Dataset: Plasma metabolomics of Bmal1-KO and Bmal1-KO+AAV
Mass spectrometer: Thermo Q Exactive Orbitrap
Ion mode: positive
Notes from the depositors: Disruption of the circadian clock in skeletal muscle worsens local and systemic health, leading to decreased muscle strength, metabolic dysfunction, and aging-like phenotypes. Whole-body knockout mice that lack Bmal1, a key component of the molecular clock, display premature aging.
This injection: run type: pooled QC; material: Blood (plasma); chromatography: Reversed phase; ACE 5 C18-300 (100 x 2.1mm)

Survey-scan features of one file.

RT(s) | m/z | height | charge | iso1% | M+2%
215 | 142.095 | 2.0e6 | 1 | 2 | -
215 | 136.075 | 1.0e6 | 1 | 8 | -
215 | 123.044 | 6.4e5 | - | - | -
215 | 210.083 | 5.6e5 | - | - | -
216 | 188.101 | 2.2e7 | 1 | 3 | 1
216 | 182.081 | 9.6e6 | 1 | 9 | -
216 | 165.054 | 1.6e6 | 1 | 9 | -
216 | 156.042 | 9.3e5 | - | - | -
226 | 79.018 | 1.3e6 | - | - | -
233 | 148.977 | 6.5e5 | - | - | -
247 | 144.065 | 2.4e6 | 1 | 7 | 1
325 | 176.971 | 4.1e5 | 1 | 3 | -
336 | 107.049 | 8.1e5 | - | - | -
345 | 88.024 | 1.1e6 | - | - | -
354 | 182.985 | 5.1e5 | - | - | -
361 | 224.127 | 4.1e5 | 1 | 14 | -
380 | 120.024 | 5.8e5 | - | - | -
380 | 83.061 | 8.7e5 | - | - | -
381 | 158.961 | 1.6e6 | 1 | 2 | 1
381 | 130.966 | 6.0e5 | - | - | -
381 | 194.088 | 5.1e5 | - | - | -
381 | 172.106 | 7.3e7 | 1 | 3 | -
381 | 166.086 | 3.1e7 | 1 | 10 | 1
381 | 126.101 | 1.7e7 | 1 | 2 | -
381 | 171.103 | 2.9e6 | - | - | -
381 | 83.061 | 1.1e6 | - | - | -
381 | 155.079 | 8.1e5 | 1 | 5 | -
381 | 125.097 | 6.9e5 | - | - | -
381 | 109.074 | 5.2e5 | - | - | -
381 | 149.059 | 4.3e5 | 1 | 11 | -
381 | 120.081 | 7.8e6 | 1 | 9 | -
381 | 130.008 | 3.9e5 | - | - | -
382 | 158.002 | 6.8e5 | - | - | -
383 | 82.538 | 1.1e6 | - | - | -
390 | 230.081 | 7.6e5 | 1 | 10 | 4
390 | 208.100 | 6.6e5 | 1 | 9 | -
393 | 189.055 | 3.9e6 | 1 | 6 | 4
393 | 149.063 | 1.3e6 | 1 | 7 | 5
393 | 212.131 | 4.5e5 | 1 | 8 | 4
395 | 123.080 | 3.9e5 | - | - | -
